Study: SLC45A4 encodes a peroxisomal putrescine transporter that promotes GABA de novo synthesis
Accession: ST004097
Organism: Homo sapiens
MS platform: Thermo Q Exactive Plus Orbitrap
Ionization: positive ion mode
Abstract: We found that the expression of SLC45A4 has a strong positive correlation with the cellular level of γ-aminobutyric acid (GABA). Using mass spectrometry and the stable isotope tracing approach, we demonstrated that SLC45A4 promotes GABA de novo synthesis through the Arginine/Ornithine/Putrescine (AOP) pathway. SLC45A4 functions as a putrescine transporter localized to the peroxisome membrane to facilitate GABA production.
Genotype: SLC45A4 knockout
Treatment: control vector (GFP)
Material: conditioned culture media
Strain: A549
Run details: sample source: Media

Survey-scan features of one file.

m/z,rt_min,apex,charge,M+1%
278.211,10.83,4.4e4,-,-
124.097,10.83,4.1e4,-,-
392.287,10.83,4.0e4,-,-
133.099,10.84,1.5e5,-,-
383.252,10.84,4.5e4,-,-
128.082,10.84,4.0e4,-,-
503.330,10.84,3.8e4,-,-
202.118,10.84,5.0e4,-,-
241.050,10.84,3.9e4,-,-
302.196,10.84,3.9e4,-,-
173.128,10.85,4.5e4,-,-
207.123,10.85,4.5e4,-,-
244.263,10.85,4.3e4,-,-
628.383,10.85,3.9e4,-,-
323.080,10.85,5.1e4,-,-
138.066,10.85,4.3e4,-,-
174.149,10.85,4.2e4,-,-
98.061,10.85,3.8e4,-,-
540.330,10.85,3.7e4,-,-
164.113,10.86,1.2e5,-,-
301.098,10.86,8.1e4,-,-
564.359,10.86,4.3e4,-,-
310.222,10.86,4.2e4,-,-
164.092,10.86,4.0e4,-,-
219.095,10.86,5.8e4,-,-
133.112,10.86,5.2e4,-,-
153.125,10.87,2.0e5,-,-
181.063,10.87,7.4e4,-,-
89.090,10.87,6.8e4,-,-
120.095,10.88,4.5e4,-,-
150.125,10.88,1.9e5,-,-
303.046,10.89,1.2e5,-,-
155.076,10.89,3.9e4,-,-
132.066,10.89,3.9e4,-,-
350.326,10.90,4.5e4,-,-
133.099,10.90,1.7e5,-,-
131.056,10.90,3.7e4,-,-
207.159,10.91,5.1e4,-,-
203.933,10.91,4.2e4,-,-
177.108,10.92,5.4e4,-,-
205.143,10.92,4.0e4,-,-
133.099,10.93,1.4e5,-,-
113.054,10.94,4.0e4,-,-
128.082,10.94,4.0e4,-,-
126.091,10.94,3.8e4,-,-
117.066,10.94,3.7e4,-,-
256.263,10.95,3.8e4,-,-
180.108,10.96,1.0e5,-,-
206.129,10.96,4.2e4,-,-
203.092,10.96,3.8e4,-,-
84.056,10.96,4.0e4,-,-
399.178,10.97,7.1e4,-,-
481.317,10.97,5.1e4,-,-
584.356,10.97,4.2e4,-,-
220.925,10.97,4.1e4,-,-
278.211,10.97,3.8e4,-,-
252.171,10.98,4.9e4,-,-
209.173,10.98,4.2e4,-,-
117.030,10.98,4.1e4,-,-
370.243,10.98,4.0e4,-,-
114.067,10.98,3.9e4,-,-
143.082,10.99,4.2e4,-,-
402.117,10.99,4.1e4,-,-
245.099,10.99,4.1e4,-,-
130.159,11.00,1.1e5,-,-
226.165,11.00,4.0e4,-,-
241.050,11.03,4.8e4,-,-
235.154,11.03,3.9e4,-,-
185.165,11.03,3.7e4,-,-
153.103,11.04,4.7e4,-,-
503.330,11.05,4.4e4,-,-
134.118,11.05,3.9e4,-,-
213.160,11.07,4.4e4,-,-
650.396,11.08,4.2e4,-,-
245.099,11.09,3.7e4,-,-
328.212,11.09,3.9e4,-,-
202.994,11.09,3.8e4,-,-
124.097,11.11,4.1e4,-,-
540.330,11.12,3.8e4,-,-
296.100,11.12,6.3e4,-,-
264.144,11.12,3.7e4,-,-
157.080,11.13,4.0e4,-,-
166.098,11.15,5.2e4,-,-
181.062,11.18,3.9e4,-,-
120.104,11.18,6.8e4,-,-
120.066,11.18,3.9e4,-,-
584.356,11.19,4.3e4,-,-
198.113,11.19,3.9e4,-,-
161.117,11.21,3.9e4,-,-
121.102,11.21,9.6e4,-,-
138.129,11.22,2.0e5,-,-
76.103,11.22,6.9e4,-,-
151.087,11.24,3.7e4,-,-
140.138,11.25,1.1e5,-,-
160.097,11.25,3.7e4,-,-
205.143,11.28,4.3e4,-,-
198.185,11.29,3.9e4,-,-
140.141,11.31,7.5e4,-,-
123.112,11.31,4.4e4,-,-
564.359,11.32,3.9e4,-,-
157.080,11.32,3.7e4,-,-
150.113,11.34,3.9e4,-,-
152.130,11.34,3.8e4,-,-
310.222,11.40,4.0e4,-,-
564.359,11.40,4.0e4,-,-
134.118,11.41,3.7e4,-,-
210.113,11.42,3.9e4,-,-
163.983,11.42,3.8e4,-,-
91.114,11.43,4.9e4,-,-
197.128,11.43,4.0e4,-,-
167.107,11.44,3.9e4,-,-
256.264,11.44,3.7e4,-,-
230.139,11.46,4.0e4,-,-
120.066,11.47,3.8e4,-,-
148.116,11.50,1.2e5,-,-
317.209,11.50,3.9e4,-,-
89.048,11.51,4.3e4,-,-
584.357,11.51,4.2e4,-,-
169.094,11.52,6.3e4,-,-
191.077,11.56,7.4e4,-,-
131.090,11.59,3.8e4,-,-
213.160,11.59,3.8e4,-,-
584.356,11.62,3.8e4,-,-
268.175,11.63,4.1e4,-,-
540.330,11.65,4.2e4,-,-
198.185,11.65,3.8e4,-,-
99.092,11.69,8.7e4,-,-
366.139,11.70,4.7e4,-,-
114.067,11.70,3.9e4,-,-
584.357,11.74,4.0e4,-,-
214.984,11.74,3.9e4,-,-
253.044,11.77,6.3e4,-,-
179.118,11.77,4.2e4,-,-
237.133,11.77,3.8e4,-,-
224.186,11.80,5.4e4,-,-
117.066,11.80,3.7e4,-,-
174.149,11.81,3.9e4,-,-
134.118,11.83,4.0e4,-,-
370.243,11.83,3.8e4,-,-
503.330,11.83,3.8e4,-,-
282.118,11.87,4.0e4,-,-
244.094,11.88,1.5e5,-,-
302.196,11.88,3.8e4,-,-
84.045,11.88,3.7e4,-,-
210.113,11.88,3.8e4,-,-
301.056,11.92,4.2e4,-,-
328.211,11.93,3.9e4,-,-
163.983,11.95,4.2e4,-,-
197.968,12.04,5.8e4,-,-
160.062,12.04,4.7e4,-,-
262.113,12.04,3.7e4,-,-
301.056,12.06,3.8e4,-,-
337.899,12.07,5.7e4,-,-
184.073,12.08,1.3e5,-,-
84.045,12.13,3.8e4,-,-
338.108,12.17,4.3e4,-,-
402.117,12.17,4.0e4,-,-
310.222,12.20,3.7e4,-,-
203.934,12.21,6.0e4,-,-
268.175,12.27,3.8e4,-,-
317.209,12.30,3.7e4,-,-
200.201,12.30,3.7e4,-,-
84.056,12.34,3.9e4,-,-
151.087,12.39,3.9e4,-,-
213.160,12.39,3.7e4,-,-
210.113,12.41,4.4e4,-,-
230.139,12.43,4.0e4,-,-
143.082,12.46,3.7e4,-,-
584.356,12.47,5.2e4,-,-
650.396,12.47,5.2e4,-,-
724.469,12.47,3.8e4,-,-
540.330,12.48,4.2e4,-,-
429.275,12.48,3.9e4,-,-
328.212,12.48,3.8e4,-,-
231.084,12.50,7.3e4,-,-
309.217,12.51,3.9e4,-,-
120.102,12.53,5.7e4,-,-
318.264,12.53,4.5e4,-,-
327.201,12.53,3.7e4,-,-
227.175,12.54,3.8e4,-,-
198.113,12.55,4.1e4,-,-
114.067,12.58,4.0e4,-,-
182.139,12.60,4.1e4,-,-
157.170,12.63,5.3e4,-,-
200.005,12.64,5.5e4,-,-
208.935,12.64,4.2e4,-,-
183.113,12.64,3.9e4,-,-
370.244,12.65,4.2e4,-,-
187.058,12.66,1.8e5,-,-
372.259,12.66,4.0e4,-,-
173.078,12.68,1.7e5,-,-
172.058,12.68,6.7e4,-,-
256.154,12.68,3.7e4,-,-
176.139,12.68,2.0e5,-,-
564.359,12.68,4.3e4,-,-
220.044,12.68,3.9e4,-,-
197.128,12.68,3.9e4,-,-
202.994,12.69,4.2e4,-,-
76.076,12.70,4.0e4,-,-
198.113,12.71,3.9e4,-,-
222.055,12.72,5.1e4,-,-
245.099,12.72,4.0e4,-,-
94.066,12.72,3.7e4,-,-
205.033,12.73,4.9e4,-,-
117.030,12.74,4.0e4,-,-
584.356,12.75,3.9e4,-,-
155.076,12.75,3.7e4,-,-
241.050,12.76,6.8e4,-,-
173.129,12.76,4.9e4,-,-
503.330,12.76,4.4e4,-,-
473.302,12.76,3.8e4,-,-
204.123,12.76,3.8e4,-,-
177.038,12.77,5.9e4,-,-
247.227,12.77,4.0e4,-,-
268.176,12.77,3.9e4,-,-
258.103,12.78,4.0e4,-,-
178.134,12.78,3.9e4,-,-
87.067,12.78,7.8e4,-,-
156.949,12.78,7.4e4,-,-
429.275,12.78,3.8e4,-,-
175.001,12.79,8.3e4,-,-
185.165,12.79,4.0e4,-,-
154.123,12.80,3.8e4,-,-
143.082,12.81,4.0e4,-,-
210.113,12.81,4.0e4,-,-
197.090,12.81,7.3e4,-,-
157.083,12.81,4.5e4,-,-
248.170,12.81,4.4e4,-,-
105.043,12.82,4.7e4,-,-
181.170,12.84,8.3e4,-,-
414.270,12.84,3.8e4,-,-
222.005,12.85,8.1e4,-,-
146.165,12.86,6.3e4,-,-
244.166,12.86,5.1e4,-,-
115.123,12.87,5.0e4,-,-
168.946,12.87,4.1e4,-,-
134.118,12.87,4.5e4,-,-
94.066,12.87,3.7e4,-,-
233.100,12.89,6.8e4,-,-
133.983,12.89,4.4e4,-,-
125.071,12.90,1.8e5,-,-
111.017,12.90,4.3e4,-,-
219.110,12.95,9.1e4,-,-
186.995,12.95,5.8e4,-,-
225.072,12.95,5.6e4,-,-
226.165,12.95,4.0e4,-,-
203.223,12.96,5.0e4,-,-
166.052,12.97,4.3e4,-,-
205.107,12.98,3.7e4,-,-
262.982,12.99,5.8e4,-,-
247.004,13.00,5.3e4,-,-
206.028,13.00,4.4e4,-,-
184.046,13.01,4.9e4,-,-
116.046,13.02,1.2e5,-,-
151.087,13.02,4.2e4,-,-
126.092,13.06,3.8e4,-,-
338.108,13.10,4.2e4,-,-
158.067,13.10,5.0e4,-,-
240.108,13.10,4.4e4,-,-
252.189,13.10,3.8e4,-,-
147.065,13.10,3.8e4,-,-
97.065,13.10,3.8e4,-,-
151.087,13.11,3.7e4,-,-
103.039,13.11,4.5e4,-,-
205.143,13.12,4.7e4,-,-
183.113,13.12,4.1e4,-,-
230.139,13.13,4.5e4,-,-
200.989,13.13,5.7e4,-,-
201.037,13.15,4.7e4,-,-
160.062,13.15,3.8e4,-,-
564.359,13.16,4.2e4,-,-
153.091,13.16,3.7e4,-,-
215.053,13.17,4.2e4,-,-
178.072,13.17,3.9e4,-,-
112.112,13.17,3.9e4,-,-
155.107,13.17,3.7e4,-,-
183.076,13.18,4.3e4,-,-
206.102,13.18,3.9e4,-,-
147.065,13.19,4.0e4,-,-
142.086,13.19,4.4e4,-,-
131.056,13.19,4.2e4,-,-
204.123,13.19,3.8e4,-,-
210.113,13.20,4.5e4,-,-
179.128,13.20,4.1e4,-,-
169.086,13.20,3.8e4,-,-
318.264,13.20,4.4e4,-,-
503.330,13.20,3.9e4,-,-
126.066,13.21,4.9e4,-,-
114.067,13.22,4.8e4,-,-
182.082,13.22,4.4e4,-,-
76.076,13.22,4.0e4,-,-
257.933,13.23,1.0e5,-,-
179.118,13.23,4.3e4,-,-
194.139,13.23,4.0e4,-,-
138.114,13.23,3.8e4,-,-
134.967,13.25,1.3e5,-,-
162.076,13.25,1.1e5,-,-
151.087,13.25,4.8e4,-,-
181.134,13.25,4.1e4,-,-
262.165,13.25,3.8e4,-,-
262.888,13.26,4.8e4,-,-
175.108,13.26,4.4e4,-,-
143.082,13.26,4.4e4,-,-
354.264,13.26,3.8e4,-,-
148.060,13.26,5.8e4,-,-
540.330,13.27,3.8e4,-,-
130.050,13.28,7.0e4,-,-
372.259,13.28,4.6e4,-,-
113.054,13.28,4.0e4,-,-
203.068,13.28,1.6e5,-,-
158.056,13.28,4.4e4,-,-
241.031,13.28,4.2e4,-,-
249.073,13.29,7.0e4,-,-
268.176,13.29,4.4e4,-,-
117.030,13.29,4.1e4,-,-
199.046,13.29,3.8e4,-,-
182.139,13.30,3.9e4,-,-
262.907,13.30,3.8e4,-,-
370.244,13.31,4.1e4,-,-
203.092,13.31,3.9e4,-,-
185.117,13.31,3.7e4,-,-
209.078,13.32,4.3e4,-,-
225.196,13.32,3.8e4,-,-
266.160,13.33,4.4e4,-,-
371.252,13.33,3.8e4,-,-
150.113,13.34,4.0e4,-,-
169.086,13.35,3.8e4,-,-
153.091,13.35,3.9e4,-,-
162.113,13.35,3.9e4,-,-
84.045,13.36,4.0e4,-,-
113.046,13.37,9.7e4,-,-
328.212,13.37,5.4e4,-,-
233.100,13.37,3.9e4,-,-
227.212,13.37,3.7e4,-,-
158.081,13.38,3.7e4,-,-
112.112,13.39,4.2e4,-,-
117.066,13.40,4.7e4,-,-
132.066,13.40,4.3e4,-,-
198.185,13.41,4.4e4,-,-
186.995,13.41,3.8e4,-,-
142.939,13.41,1.1e5,-,-
174.149,13.41,4.7e4,-,-
204.123,13.41,4.0e4,-,-
89.048,13.42,4.7e4,-,-
262.907,13.44,4.7e4,-,-
256.263,13.44,4.5e4,-,-
250.058,13.44,3.8e4,-,-
222.005,13.44,3.8e4,-,-
252.189,13.45,3.9e4,-,-
146.092,13.47,4.9e4,-,-
278.211,13.47,4.7e4,-,-
222.149,13.47,4.0e4,-,-
264.253,13.47,5.1e4,-,-
228.123,13.47,4.0e4,-,-
185.081,13.47,4.0e4,-,-
206.102,13.48,3.7e4,-,-
157.050,13.50,4.2e4,-,-
164.079,13.50,5.4e4,-,-
247.227,13.50,4.9e4,-,-
243.064,13.50,4.3e4,-,-
302.196,13.51,4.3e4,-,-
197.128,13.54,4.0e4,-,-
256.154,13.55,4.9e4,-,-
370.244,13.55,4.1e4,-,-
178.986,13.55,3.7e4,-,-
296.100,13.55,5.3e4,-,-
131.056,13.55,3.9e4,-,-
328.145,13.56,3.9e4,-,-
185.117,13.56,3.9e4,-,-
227.175,13.57,4.8e4,-,-
213.160,13.58,4.7e4,-,-
154.123,13.58,4.5e4,-,-
228.123,13.60,4.4e4,-,-
115.095,13.62,4.2e4,-,-
128.107,13.62,4.0e4,-,-
184.118,13.62,3.9e4,-,-
274.274,13.62,4.5e4,-,-
503.330,13.62,4.3e4,-,-
185.117,13.62,4.0e4,-,-
155.107,13.63,3.8e4,-,-
267.195,13.64,3.9e4,-,-
372.259,13.64,4.1e4,-,-
266.160,13.65,4.1e4,-,-
178.986,13.65,3.9e4,-,-
150.076,13.65,4.0e4,-,-
503.330,13.66,3.9e4,-,-
187.144,13.67,4.3e4,-,-
240.131,13.68,4.8e4,-,-
344.207,13.68,4.3e4,-,-
117.030,13.68,3.8e4,-,-
302.269,13.68,3.7e4,-,-
302.196,13.68,4.5e4,-,-
153.091,13.68,4.2e4,-,-
95.086,13.68,3.9e4,-,-
252.189,13.68,3.8e4,-,-
169.086,13.69,4.0e4,-,-
227.212,13.70,4.0e4,-,-
84.056,13.71,4.0e4,-,-
203.092,13.71,4.0e4,-,-
157.170,13.72,4.2e4,-,-
